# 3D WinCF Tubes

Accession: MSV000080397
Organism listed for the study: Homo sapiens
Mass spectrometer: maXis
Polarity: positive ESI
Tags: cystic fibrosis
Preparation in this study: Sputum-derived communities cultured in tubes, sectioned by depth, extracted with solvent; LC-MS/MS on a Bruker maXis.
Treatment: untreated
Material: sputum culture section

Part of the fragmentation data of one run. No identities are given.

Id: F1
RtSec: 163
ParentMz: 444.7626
mass: [81.0313, 84.0788, 86.0566, 86.0935, 101.0678, 110.0685, 127.0856, 129.1376, 130.0814, 150.0765, 152.0538, 155.0755, 157.0998, 162.0643, 192.0544, 199.1034, 205.9730, 216.0944, 230.1176, 231.1000, 233.0662, 234.0686, 235.0788, 240.1007, 248.9157, 276.1259, 303.0872, 303.1218, 340.0375, 366.6872, 391.1904, 398.1447, 419.6889, 426.2382, 431.1567, 442.1371]
intensity: [150, 162, 155, 279, 148, 143, 131, 131, 193, 134, 358, 129, 131, 157, 143, 153, 195, 138, 153, 172, 999, 310, 165, 157, 131, 131, 165, 153, 134, 157, 155, 134, 188, 210, 129, 150]

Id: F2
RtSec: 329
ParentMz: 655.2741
mass: [181.0940, 226.8707, 311.1413, 328.1350, 334.0961, 353.1938, 397.9544, 402.0813, 404.9124, 408.0304, 409.1640, 420.8831, 426.2794, 429.9400, 437.0753, 440.0102, 454.9545, 476.0112, 478.9998, 490.9947, 495.1483, 495.7589, 507.8620, 509.9473, 529.3411, 542.0439, 544.9961, 573.1672, 575.0773, 579.2129, 608.1606, 616.8932, 646.5391, 649.9909, 653.1521, 655.2762]
intensity: [146, 73, 75, 154, 77, 79, 83, 71, 101, 93, 89, 83, 65, 138, 67, 75, 79, 77, 95, 69, 105, 81, 67, 115, 101, 91, 81, 69, 101, 67, 85, 105, 105, 71, 115, 999]

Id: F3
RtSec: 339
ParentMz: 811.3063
mass: [132.9882, 159.0894, 168.0634, 184.0756, 244.9642, 252.1566, 287.2050, 358.2402, 374.2091, 375.7604, 377.3149, 395.1767, 409.1634, 411.1645, 424.7294, 425.1352, 425.1917, 426.1375, 427.1330, 427.8157, 428.8319, 429.1489, 445.9260, 452.0969, 456.8857, 483.0675, 486.8059, 586.8880, 599.7775, 612.7184, 629.5676, 635.1462, 653.8432, 673.6057, 706.9081, 734.9011]
intensity: [47, 40, 43, 88, 47, 51, 40, 54, 39, 42, 40, 52, 165, 45, 42, 999, 44, 382, 153, 39, 41, 48, 41, 46, 44, 44, 41, 46, 43, 48, 46, 42, 40, 47, 40, 48]

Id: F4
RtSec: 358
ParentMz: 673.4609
mass: [101.0599, 117.0885, 175.1251, 198.1910, 231.1121, 264.0974, 270.9054, 295.1013, 317.2166, 321.2292, 336.1085, 336.7356, 341.2032, 342.2057, 342.2442, 352.2008, 357.0973, 357.2176, 359.2187, 360.2171, 361.1734, 362.9890, 371.7215, 373.2139, 377.2007, 378.2191, 405.0364, 452.1562, 476.2195, 497.1054, 498.3427, 503.1603, 506.1478, 559.2515, 595.1907, 637.4178]
intensity: [82, 129, 87, 97, 139, 80, 99, 104, 106, 82, 129, 95, 572, 260, 84, 89, 91, 122, 999, 289, 85, 97, 91, 97, 127, 97, 99, 112, 93, 82, 112, 99, 99, 101, 99, 85]

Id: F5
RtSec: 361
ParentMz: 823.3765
mass: [107.1091, 128.1052, 129.0993, 137.0908, 158.0182, 164.9214, 176.0603, 184.1701, 186.0792, 224.8841, 243.1321, 272.1601, 335.2273, 337.8237, 380.1741, 385.2412, 398.2402, 418.2326, 435.0250, 437.1945, 437.8157, 438.1903, 439.1951, 439.2269, 452.1606, 454.1834, 464.9948, 487.2975, 513.2163, 515.9716, 542.2572, 616.6122, 630.6158, 639.1960, 711.0159, 771.9421]
intensity: [72, 82, 158, 70, 120, 95, 78, 102, 117, 93, 77, 65, 85, 90, 68, 117, 83, 73, 85, 999, 68, 263, 239, 100, 73, 72, 67, 78, 77, 68, 113, 70, 68, 67, 78, 67]

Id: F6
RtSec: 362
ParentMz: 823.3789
mass: [135.0018, 136.0826, 184.0731, 185.1400, 190.0818, 212.0515, 213.0891, 266.1660, 281.1468, 291.1130, 339.2284, 394.7336, 409.1624, 413.2839, 415.2130, 428.0959, 437.1919, 438.1943, 438.2736, 440.2026, 443.1269, 455.1671, 468.7578, 469.1925, 518.8024, 553.2604, 572.0943, 618.2126, 631.2903, 645.0295, 668.9250, 686.6290, 711.3503, 718.3447, 745.9745, 747.1798]
intensity: [72, 93, 70, 86, 77, 93, 75, 86, 75, 72, 85, 78, 123, 83, 75, 83, 999, 449, 78, 70, 82, 105, 75, 93, 83, 88, 74, 86, 109, 74, 99, 83, 74, 86, 78, 72]

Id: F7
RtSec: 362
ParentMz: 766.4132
mass: [90.9733, 133.0228, 133.0640, 133.0801, 134.9972, 142.9406, 164.0063, 172.0322, 184.0731, 200.1354, 213.0949, 213.1675, 217.0714, 245.1263, 259.0694, 299.9362, 313.0909, 379.1053, 431.1903, 437.1943, 438.1944, 445.9728, 453.2141, 466.9344, 502.0334, 527.1122, 552.7228, 557.6221, 566.1130, 585.0795, 610.2664, 613.5856, 622.8380, 640.0712, 675.1811, 687.2542]
intensity: [81, 88, 88, 93, 84, 77, 113, 96, 112, 88, 86, 91, 98, 86, 115, 74, 96, 119, 74, 999, 180, 83, 83, 124, 101, 89, 84, 88, 79, 98, 83, 86, 77, 101, 74, 95]

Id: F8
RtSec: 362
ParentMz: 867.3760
mass: [118.0875, 133.0870, 134.9441, 146.9372, 179.1440, 207.9924, 265.2522, 293.8667, 296.9862, 409.1767, 417.1563, 433.1574, 436.9554, 437.1940, 438.1892, 452.1525, 452.8967, 452.9433, 453.1676, 454.1739, 455.1657, 466.2992, 472.7905, 510.9270, 514.8076, 529.0994, 585.0506, 590.8926, 600.0120, 622.7289, 642.0391, 706.9143, 715.0239, 737.0376, 778.8286, 808.8985]
intensity: [67, 67, 53, 69, 65, 53, 51, 64, 51, 67, 60, 61, 55, 300, 57, 60, 52, 62, 999, 160, 136, 54, 62, 67, 49, 53, 57, 51, 50, 57, 51, 62, 52, 54, 52, 49]

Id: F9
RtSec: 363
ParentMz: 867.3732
mass: [86.0936, 115.0697, 159.1120, 218.9556, 226.1438, 273.7891, 282.1340, 308.1647, 353.2089, 371.3845, 392.8477, 398.7085, 409.1839, 436.9177, 437.1919, 441.0451, 453.1100, 453.1674, 453.2567, 454.0859, 454.1719, 455.1647, 455.2845, 456.1772, 465.1963, 525.1284, 540.4025, 595.3267, 605.5432, 634.6157, 659.0998, 687.6133, 751.4077, 758.9955, 853.3306, 864.5922]
intensity: [61, 56, 61, 58, 62, 41, 47, 61, 49, 41, 46, 50, 42, 41, 306, 54, 45, 999, 51, 46, 316, 145, 46, 46, 42, 42, 50, 44, 55, 46, 42, 52, 47, 44, 50, 53]

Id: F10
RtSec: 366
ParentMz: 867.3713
mass: [437.1911, 438.1974, 450.1549, 453.1669, 454.1698, 455.1679, 455.2291, 456.1740]
intensity: [66, 30, 20, 999, 272, 134, 26, 26]

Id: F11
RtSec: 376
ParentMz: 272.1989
mass: [120.0440, 123.1148, 124.0784, 130.0588, 133.1053, 145.0547, 146.0589, 148.1953, 156.0826, 158.0557, 159.0664, 160.0733, 162.0569, 165.0159, 168.0789, 170.0511, 171.0584, 172.0748, 173.0805, 173.1033, 181.0648, 183.0690, 184.0747, 185.0784, 185.1075, 186.0866, 192.1042, 198.0904, 199.0968, 213.1268, 255.8477, 270.1843, 272.2009]
intensity: [50, 79, 84, 84, 69, 123, 50, 61, 77, 98, 912, 202, 72, 71, 148, 84, 98, 538, 191, 93, 68, 90, 372, 169, 72, 235, 88, 109, 85, 57, 93, 257, 999]

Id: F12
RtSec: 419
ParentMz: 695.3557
mass: [107.0082, 166.9801, 171.0764, 177.0096, 184.0762, 189.0114, 209.0341, 211.1461, 228.0788, 249.0223, 251.0468, 253.0506, 264.2652, 285.1770, 332.0643, 333.1737, 379.1743, 380.2086, 394.2551, 395.1318, 399.9156, 412.2048, 438.3061, 448.7554, 462.4259, 498.2049, 517.0552, 525.2271, 526.2276, 527.2372, 527.9605, 529.3042, 546.2123, 584.0594, 658.0635, 695.3591]
intensity: [116, 108, 92, 80, 170, 104, 114, 80, 135, 116, 78, 100, 84, 114, 82, 86, 112, 94, 98, 78, 114, 76, 108, 100, 121, 82, 84, 999, 368, 200, 76, 84, 118, 80, 82, 298]

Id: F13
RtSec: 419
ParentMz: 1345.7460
mass: [366.1581, 456.8770, 521.1677, 544.3231, 578.5000, 664.8888, 673.3751, 674.3729, 689.3077, 689.3547, 690.3729, 691.3463, 693.3428, 694.1334, 694.2486, 695.1812, 695.2231, 695.3565, 695.4695, 696.3614, 696.4711, 697.0851, 697.3579, 698.3634, 699.7538, 699.9011, 715.2618, 715.3682, 718.4339, 749.5934, 753.2880, 900.3216, 1307.7805, 1341.7786, 1343.6725, 1345.7423]
intensity: [34, 46, 49, 31, 63, 36, 65, 94, 52, 79, 115, 37, 35, 45, 49, 60, 26, 999, 25, 442, 73, 81, 66, 30, 52, 32, 32, 46, 40, 40, 28, 53, 44, 37, 45, 54]

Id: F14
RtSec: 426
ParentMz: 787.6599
mass: [99.0673, 109.0288, 119.8980, 146.9779, 158.9063, 166.0950, 168.0040, 175.1171, 184.0714, 184.1020, 185.0728, 185.0972, 196.0001, 242.0451, 243.2776, 260.0585, 271.8647, 274.0948, 283.0259, 312.2291, 335.1395, 341.2188, 342.2330, 342.3359, 342.9873, 389.3092, 406.3134, 477.3260, 525.2326, 603.4877, 605.5485, 618.7310, 647.5985, 650.9233, 784.6017, 787.6614]
intensity: [44, 48, 47, 42, 40, 71, 57, 63, 999, 56, 138, 58, 49, 53, 51, 40, 45, 69, 62, 56, 46, 48, 51, 41, 41, 40, 41, 41, 43, 51, 247, 41, 49, 40, 45, 42]

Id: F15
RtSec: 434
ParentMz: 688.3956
mass: [89.0569, 95.0721, 108.9542, 127.9791, 135.1149, 147.0576, 168.0788, 169.0389, 211.1249, 241.0875, 313.1608, 315.1029, 316.1056, 333.1106, 333.1376, 347.1936, 356.2851, 357.1841, 371.2004, 386.2210, 395.2737, 396.2727, 423.2927, 426.2014, 500.2572, 503.2441, 503.2933, 504.2591, 517.2228, 517.2627, 519.2758, 541.3341, 542.3380, 639.0751, 640.4477, 688.3972]
intensity: [94, 111, 109, 96, 133, 105, 148, 127, 105, 114, 100, 859, 205, 421, 155, 100, 103, 126, 187, 135, 999, 251, 113, 116, 98, 231, 107, 297, 120, 211, 96, 711, 288, 144, 96, 791]

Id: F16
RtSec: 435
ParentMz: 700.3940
mass: [109.0993, 112.0497, 120.0983, 127.0340, 129.0503, 137.1352, 138.1353, 148.0668, 154.1251, 155.1300, 163.0602, 169.0708, 173.0659, 210.8225, 211.1285, 275.1272, 315.1046, 315.1653, 316.1065, 316.9131, 333.1201, 357.1908, 386.3104, 391.1468, 407.2747, 408.2798, 409.2775, 431.1315, 449.4586, 503.2440, 504.2501, 504.3263, 553.1894, 553.3323, 554.3368, 700.3945]
intensity: [71, 47, 39, 46, 45, 42, 38, 89, 49, 40, 53, 44, 41, 40, 184, 45, 775, 43, 95, 44, 61, 109, 38, 43, 999, 170, 68, 50, 38, 302, 67, 41, 41, 452, 242, 948]

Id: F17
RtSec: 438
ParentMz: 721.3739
mass: [89.0551, 98.9270, 121.0618, 127.1484, 131.0695, 133.0822, 147.0720, 148.0524, 165.0870, 176.0945, 177.0031, 184.0720, 184.1646, 209.1118, 215.1162, 233.1110, 251.0493, 285.1806, 291.2313, 341.1419, 342.3141, 343.1900, 364.2589, 368.3374, 373.1409, 380.1647, 419.1680, 441.2537, 469.2394, 480.6589, 481.3564, 525.2282, 526.2314, 605.5590, 666.2945, 721.3726]
intensity: [159, 70, 68, 76, 77, 321, 84, 89, 81, 62, 64, 258, 83, 67, 84, 62, 163, 85, 87, 64, 64, 68, 66, 79, 63, 75, 68, 72, 73, 66, 73, 999, 215, 81, 63, 338]

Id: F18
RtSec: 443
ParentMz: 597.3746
mass: [82.9665, 90.0521, 91.0471, 97.9133, 107.0638, 171.1389, 188.9787, 209.0641, 227.0565, 241.0752, 244.2119, 256.0384, 256.0702, 280.2373, 281.2483, 282.3344, 284.0706, 288.1930, 295.8394, 298.2489, 299.2409, 299.2959, 301.1397, 302.1420, 303.2812, 319.2231, 320.2273, 321.2275, 371.1814, 402.1692, 409.0873, 485.1190, 510.2797, 527.3993, 595.3829, 597.3820]
intensity: [27, 27, 28, 27, 24, 24, 26, 25, 28, 30, 25, 29, 23, 24, 31, 25, 26, 24, 24, 27, 23, 26, 208, 63, 29, 999, 337, 110, 30, 25, 27, 29, 23, 23, 67, 33]

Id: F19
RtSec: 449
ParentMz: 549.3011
mass: [104.9917, 123.0773, 133.0868, 147.0841, 149.0200, 149.0919, 161.1369, 163.1442, 186.0660, 191.0805, 215.1060, 215.1250, 216.0941, 217.1591, 233.1154, 243.0143, 253.1394, 275.1059, 289.2874, 291.2314, 292.2534, 300.1184, 309.9819, 343.3116, 346.1610, 363.1861, 378.9889, 379.1699, 379.2482, 380.1745, 380.2071, 381.1825, 399.2126, 420.1943, 547.2974, 549.3049]
intensity: [201, 61, 68, 54, 135, 96, 60, 68, 48, 57, 49, 77, 60, 51, 76, 56, 51, 50, 68, 49, 100, 70, 79, 63, 109, 70, 82, 999, 55, 313, 65, 50, 52, 76, 56, 82]

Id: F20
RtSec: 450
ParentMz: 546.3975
mass: [70.0781, 89.0570, 90.0634, 97.0262, 107.1009, 116.9861, 117.9535, 119.0875, 121.0597, 124.9345, 138.1262, 158.0906, 165.0860, 177.1089, 205.1580, 207.1216, 215.0959, 216.9775, 233.1123, 236.9142, 239.1408, 242.2804, 245.0359, 253.1267, 291.2269, 341.2037, 343.2031, 379.1700, 379.2115, 380.1688, 399.1808, 403.2555, 405.0405, 453.9460, 530.4578, 543.3176]
intensity: [75, 84, 132, 90, 87, 78, 105, 104, 96, 97, 85, 81, 85, 84, 93, 85, 165, 94, 108, 78, 96, 84, 114, 91, 85, 116, 91, 999, 88, 132, 78, 93, 90, 75, 81, 85]

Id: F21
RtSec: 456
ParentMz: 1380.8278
mass: [147.0632, 189.1481, 199.1652, 217.1774, 257.1007, 293.1225, 294.1223, 369.2977, 387.3078, 388.3133, 389.3130, 697.4584, 701.4077, 702.4107, 703.4142, 704.4143]
intensity: [39, 20, 23, 31, 21, 106, 30, 23, 218, 107, 62, 24, 999, 381, 142, 32]

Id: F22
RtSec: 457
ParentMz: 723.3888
mass: [84.9977, 95.0818, 102.0877, 117.9255, 140.0721, 177.1196, 184.0720, 184.1080, 186.0769, 200.1718, 221.1141, 241.0166, 245.1137, 246.1948, 249.0226, 251.0541, 252.0494, 253.0509, 282.2709, 295.1663, 310.3180, 349.1893, 392.2766, 393.1590, 513.9506, 525.2296, 525.3461, 526.2299, 526.6328, 527.2294, 553.2606, 554.2557, 554.3687, 572.1781, 619.2509, 723.3870]
intensity: [123, 75, 104, 104, 103, 131, 611, 81, 66, 88, 78, 80, 71, 86, 86, 141, 80, 68, 106, 86, 94, 75, 73, 93, 76, 999, 73, 601, 71, 129, 129, 126, 71, 70, 70, 497]

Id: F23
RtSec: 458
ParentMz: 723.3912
mass: [102.0837, 123.1170, 140.0651, 151.9062, 163.0707, 184.0723, 197.1570, 233.1124, 251.0518, 252.0495, 265.2424, 267.1267, 285.2378, 287.0704, 292.0327, 295.1766, 411.2937, 451.2734, 472.2630, 524.6275, 525.2312, 525.3426, 526.2346, 527.0343, 527.2260, 539.2433, 551.4941, 553.2657, 554.2538, 555.2760, 606.5573, 701.5384, 719.3889, 719.4848, 720.5881, 723.3907]
intensity: [127, 120, 113, 93, 109, 634, 129, 131, 265, 109, 100, 102, 102, 122, 98, 154, 96, 122, 169, 140, 999, 107, 247, 107, 134, 98, 129, 243, 147, 158, 125, 140, 98, 109, 102, 438]

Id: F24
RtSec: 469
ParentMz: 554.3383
mass: [50.0362, 87.0313, 98.0649, 122.9429, 129.0542, 135.1150, 153.1215, 169.0449, 170.0509, 171.1339, 187.0560, 193.1195, 194.0489, 197.1571, 203.0283, 211.1294, 211.8431, 212.1307, 216.1030, 237.1409, 254.1115, 283.1569, 291.2079, 344.1965, 357.1863, 357.2444, 358.1920, 359.1902, 407.2740, 408.2790, 410.2882, 436.1994, 437.7120, 530.9941, 552.1014, 554.3374]
intensity: [49, 44, 45, 57, 54, 58, 47, 300, 44, 43, 190, 54, 49, 44, 48, 793, 47, 112, 44, 47, 45, 45, 43, 45, 728, 75, 165, 119, 999, 295, 68, 46, 56, 49, 47, 603]

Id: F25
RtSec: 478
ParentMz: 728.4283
mass: [95.0819, 114.0018, 120.9605, 125.0923, 163.1443, 200.9545, 219.1793, 239.1622, 264.8250, 270.1764, 311.2608, 315.0247, 315.1042, 317.8891, 320.2468, 333.1016, 335.1146, 336.1415, 339.2940, 358.8804, 392.2920, 435.3130, 436.3098, 531.2726, 532.2867, 541.2533, 563.1464, 581.3666, 581.4274, 582.3688, 583.3655, 589.5622, 589.5956, 674.9277, 684.3751, 728.4253]
intensity: [122, 118, 106, 108, 116, 106, 114, 200, 122, 114, 134, 170, 483, 120, 110, 108, 108, 124, 110, 132, 152, 516, 220, 384, 170, 110, 148, 284, 130, 168, 180, 112, 168, 146, 120, 999]

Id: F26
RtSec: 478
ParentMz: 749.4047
mass: [87.0424, 107.0845, 111.1189, 135.1150, 153.1214, 165.0823, 168.0609, 184.0734, 185.0773, 192.9206, 204.0866, 252.2642, 253.2882, 265.2392, 267.2714, 270.9677, 293.2978, 313.0907, 339.2832, 343.2934, 360.4185, 500.6089, 505.2362, 510.3967, 527.2261, 553.2567, 577.5235, 605.5512, 606.5546, 607.5499, 608.5272, 609.7457, 631.5898, 635.2520, 690.9642, 749.4054]
intensity: [67, 82, 69, 106, 68, 72, 81, 999, 124, 71, 84, 90, 64, 68, 90, 88, 65, 69, 64, 75, 85, 65, 69, 84, 68, 353, 64, 213, 370, 72, 69, 64, 67, 71, 86, 279]

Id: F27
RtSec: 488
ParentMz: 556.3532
mass: [76.9452, 107.0824, 125.9968, 140.0675, 163.1495, 169.0462, 187.0556, 200.1691, 205.0671, 211.1291, 212.1345, 217.0567, 228.0822, 239.1581, 250.0339, 255.2726, 258.1742, 273.1384, 278.2546, 325.2430, 339.1881, 357.1856, 358.1932, 362.1945, 385.2201, 386.2206, 391.2769, 409.2901, 410.2939, 411.2940, 439.0980, 440.2150, 451.2977, 495.7064, 539.3452, 556.3530]
intensity: [38, 37, 43, 37, 36, 115, 127, 39, 35, 473, 119, 40, 35, 241, 39, 37, 37, 44, 44, 41, 51, 731, 196, 41, 347, 173, 37, 999, 221, 103, 40, 41, 45, 37, 37, 554]

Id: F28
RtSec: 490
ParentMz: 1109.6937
mass: [258.1615, 307.1956, 313.2879, 342.1895, 380.1744, 420.1132, 481.2960, 500.9472, 521.3320, 524.2455, 551.4991, 555.3477, 556.3524, 557.3640, 569.2106, 576.3897, 577.3300, 577.4017, 577.5070, 578.3370, 578.4122, 579.3188, 597.0746, 721.8814, 723.0676, 761.2487, 770.6288, 779.4224, 810.5899, 824.6636, 826.2856, 837.7017, 840.5924, 853.7333, 911.5358, 1011.5579]
intensity: [79, 91, 88, 83, 63, 50, 79, 61, 77, 54, 60, 71, 71, 77, 66, 60, 999, 54, 131, 415, 71, 61, 63, 69, 57, 61, 63, 58, 49, 49, 60, 90, 50, 57, 61, 68]

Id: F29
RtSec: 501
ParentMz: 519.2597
mass: [93.0766, 109.0975, 134.0841, 137.0956, 149.0217, 177.0906, 184.0731, 187.0626, 190.0105, 194.0405, 215.1602, 227.1944, 255.0884, 291.1095, 304.9384, 307.0979, 308.1111, 309.1043, 333.3266, 335.2930, 343.1830, 363.1636, 378.3393, 399.7891, 501.3877, 504.2449, 516.3447, 517.3564, 519.2596]
intensity: [146, 124, 105, 134, 117, 126, 163, 117, 107, 66, 177, 68, 78, 83, 105, 85, 92, 153, 141, 100, 95, 87, 75, 141, 73, 83, 109, 95, 999]

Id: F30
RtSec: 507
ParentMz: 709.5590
mass: [80.9582, 126.0571, 148.0140, 153.1290, 158.9593, 163.1470, 184.0732, 199.1580, 216.9222, 222.1502, 257.1119, 260.9286, 265.1585, 293.1181, 299.1863, 328.2437, 352.2723, 353.2659, 354.2664, 355.2747, 375.2912, 377.2616, 378.2960, 378.3389, 379.2809, 380.2855, 381.2822, 407.1964, 410.9597, 469.3479, 536.3950, 546.9666, 565.5602, 567.4148, 592.3145, 667.5790]
intensity: [133, 137, 168, 100, 125, 125, 111, 115, 168, 96, 113, 141, 100, 119, 100, 119, 127, 555, 156, 115, 104, 96, 207, 102, 999, 295, 139, 131, 106, 127, 127, 96, 127, 117, 113, 111]

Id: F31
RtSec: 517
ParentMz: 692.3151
mass: [102.0658, 124.0809, 162.0420, 163.0989, 184.0815, 191.0260, 221.1353, 233.1086, 250.0877, 252.2931, 257.2396, 280.2546, 286.9026, 299.1522, 309.1362, 379.2761, 394.2366, 409.2813, 410.4484, 423.3061, 456.0291, 460.2158, 504.3662, 517.1202, 548.6885, 556.7267, 575.5032, 577.5078, 580.5261, 640.4192, 676.1535, 678.6576, 688.6734, 690.4312, 690.4952, 692.3165]
intensity: [295, 290, 433, 184, 203, 267, 479, 184, 226, 221, 184, 285, 180, 341, 281, 428, 216, 184, 230, 198, 184, 207, 198, 207, 203, 226, 180, 244, 198, 180, 193, 267, 203, 216, 290, 999]

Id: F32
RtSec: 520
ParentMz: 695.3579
mass: [123.0753, 133.1077, 147.1229, 153.1290, 184.0691, 267.1172, 295.1052, 313.2669, 321.1977, 326.2478, 330.2422, 337.0322, 358.1505, 381.1248, 393.0756, 394.0902, 469.1099, 469.1971, 525.1758, 526.1855, 563.9020, 581.2424, 581.3094, 582.2447, 585.8445, 620.5980, 623.3743, 637.1680, 637.3008, 637.4239, 638.3069, 639.3140, 640.3129, 643.7834, 659.2896, 693.3463]
intensity: [128, 111, 140, 88, 180, 75, 80, 88, 92, 88, 99, 116, 82, 88, 124, 82, 75, 100, 141, 148, 90, 999, 82, 284, 87, 77, 94, 112, 735, 90, 264, 150, 78, 77, 766, 95]

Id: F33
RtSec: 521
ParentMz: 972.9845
mass: [333.0912, 334.2352, 335.2283, 335.2579, 335.2934, 337.1012, 337.2377, 339.2727, 340.2877, 341.1684, 359.2313, 381.2220, 451.5280, 558.1392, 631.5758, 637.1505, 637.3058, 638.3091, 638.8102, 639.3125, 640.3167, 653.6517, 654.2109, 654.3318, 655.3386, 656.3398, 659.2892, 660.2888, 660.3824, 677.2891]
intensity: [23, 41, 21, 24, 23, 69, 22, 20, 20, 30, 25, 24, 21, 22, 22, 21, 999, 424, 22, 125, 30, 22, 25, 276, 125, 52, 311, 110, 21, 22]

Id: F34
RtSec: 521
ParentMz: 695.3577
mass: [147.1158, 184.0690, 231.1973, 239.0368, 245.1951, 250.2637, 251.2552, 285.2954, 295.1088, 337.0210, 346.3282, 376.3049, 381.7539, 393.0794, 474.1190, 487.1449, 524.4964, 525.1779, 525.2433, 550.2633, 581.1775, 581.2422, 582.2454, 583.2178, 583.2523, 583.3360, 584.2966, 636.9476, 637.3062, 638.1472, 638.3044, 659.2899, 659.3544, 659.3893, 691.3049, 692.3279]
intensity: [75, 267, 82, 92, 85, 96, 84, 73, 169, 98, 85, 94, 137, 117, 78, 87, 76, 201, 103, 84, 76, 999, 263, 98, 82, 82, 96, 82, 732, 92, 235, 707, 92, 133, 78, 132]

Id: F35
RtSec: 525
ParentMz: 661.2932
mass: [86.0937, 225.8901, 237.8426, 244.8372, 258.0978, 269.1582, 270.0656, 301.1426, 302.2371, 305.1748, 323.1780, 329.1880, 332.1086, 377.1844, 386.8353, 391.1598, 392.1622, 419.9994, 467.3217, 476.2898, 495.2707, 496.2602, 551.3276, 552.3354, 581.4360, 584.2579, 585.3876, 589.2078, 603.4258, 608.3825, 637.5143, 638.3076, 657.6114, 659.2874, 659.3591, 661.2975]
intensity: [60, 44, 36, 30, 42, 37, 41, 46, 58, 38, 28, 34, 38, 43, 28, 31, 46, 41, 32, 53, 31, 34, 37, 39, 61, 32, 40, 33, 29, 33, 39, 39, 34, 999, 102, 107]

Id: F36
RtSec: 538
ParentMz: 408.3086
mass: [81.0163, 82.0655, 93.0690, 94.0239, 108.0388, 109.1038, 122.0548, 122.0738, 123.0598, 127.0236, 136.0698, 137.1049, 150.0890, 164.1030, 176.0736, 178.1187, 179.1195, 184.0723, 185.0751, 192.1348, 194.1154, 203.1824, 206.1488, 220.1694, 221.1202, 221.1749, 222.1833, 223.1705, 236.1318, 248.1586, 250.1769, 251.1859, 264.2682, 266.1732, 303.8114, 367.2590]
intensity: [73, 93, 110, 368, 104, 63, 129, 67, 68, 76, 199, 75, 121, 210, 64, 370, 103, 81, 67, 138, 79, 73, 484, 93, 63, 126, 69, 74, 67, 166, 999, 205, 110, 216, 64, 73]

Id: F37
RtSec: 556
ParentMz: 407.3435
mass: [82.0619, 101.0580, 111.9901, 121.0743, 122.0738, 125.0015, 137.1305, 138.0889, 149.0945, 149.1333, 184.0708, 184.0948, 189.1620, 203.1019, 203.1785, 210.1424, 212.1500, 219.1088, 230.0891, 239.1257, 264.1752, 264.2670, 265.2722, 269.2266, 271.2428, 293.0903, 293.1516, 295.1836, 310.1677, 349.2899, 351.1761, 360.3222, 361.3250, 369.3947, 405.1756, 405.3130]
intensity: [103, 116, 108, 76, 97, 112, 116, 110, 82, 72, 999, 192, 74, 120, 108, 72, 103, 89, 88, 91, 107, 700, 266, 124, 126, 99, 126, 105, 78, 76, 110, 74, 80, 99, 110, 88]

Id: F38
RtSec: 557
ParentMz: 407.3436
mass: [49.0567, 74.9134, 85.0914, 95.0820, 109.0955, 121.0941, 122.1025, 124.9970, 134.0198, 135.1244, 147.1133, 166.1031, 174.0197, 179.0271, 184.0705, 185.0758, 185.1077, 202.1061, 236.1656, 247.2537, 250.1693, 262.2573, 264.2669, 265.2784, 285.1845, 327.1857, 360.1737, 360.3153, 367.2630, 371.3582]
intensity: [137, 166, 150, 102, 120, 118, 100, 329, 94, 113, 96, 111, 79, 87, 999, 262, 164, 122, 81, 113, 57, 96, 792, 92, 126, 124, 100, 70, 68, 61]

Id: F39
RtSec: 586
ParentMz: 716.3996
mass: [59.0078, 81.0279, 87.0425, 91.0510, 101.0600, 119.0836, 120.0855, 131.0287, 135.0827, 158.9693, 165.0083, 171.0444, 184.0717, 184.0962, 200.1157, 207.2134, 211.0449, 215.1019, 235.1248, 238.1014, 252.1159, 253.1250, 281.8205, 303.1796, 362.1832, 372.1053, 383.3359, 390.3697, 413.2314, 431.2336, 436.3614, 480.1976, 605.3948, 605.5471, 640.3044, 667.2859]
intensity: [130, 106, 102, 100, 95, 853, 236, 109, 97, 107, 141, 97, 999, 116, 116, 98, 107, 141, 102, 172, 107, 100, 100, 234, 123, 95, 102, 98, 116, 132, 102, 104, 113, 113, 104, 148]

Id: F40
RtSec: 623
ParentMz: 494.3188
mass: [91.0509, 133.0937, 163.1467, 177.0039, 177.0904, 193.1000, 201.1629, 209.1118, 219.2174, 233.0624, 239.1345, 253.0417, 254.0479, 255.0437, 263.1291, 272.0473, 291.1601, 299.1308, 309.1044, 309.1983, 310.1116, 312.2820, 320.1967, 327.1183, 327.1490, 327.9837, 349.2300, 363.8037, 365.1706, 366.1711, 367.8034, 376.3965, 387.1200, 421.2480, 429.3095, 441.2202]
intensity: [133, 165, 105, 174, 133, 101, 112, 103, 105, 131, 158, 845, 160, 142, 110, 126, 117, 121, 999, 144, 124, 117, 101, 183, 103, 115, 119, 202, 445, 451, 124, 151, 112, 225, 151, 115]
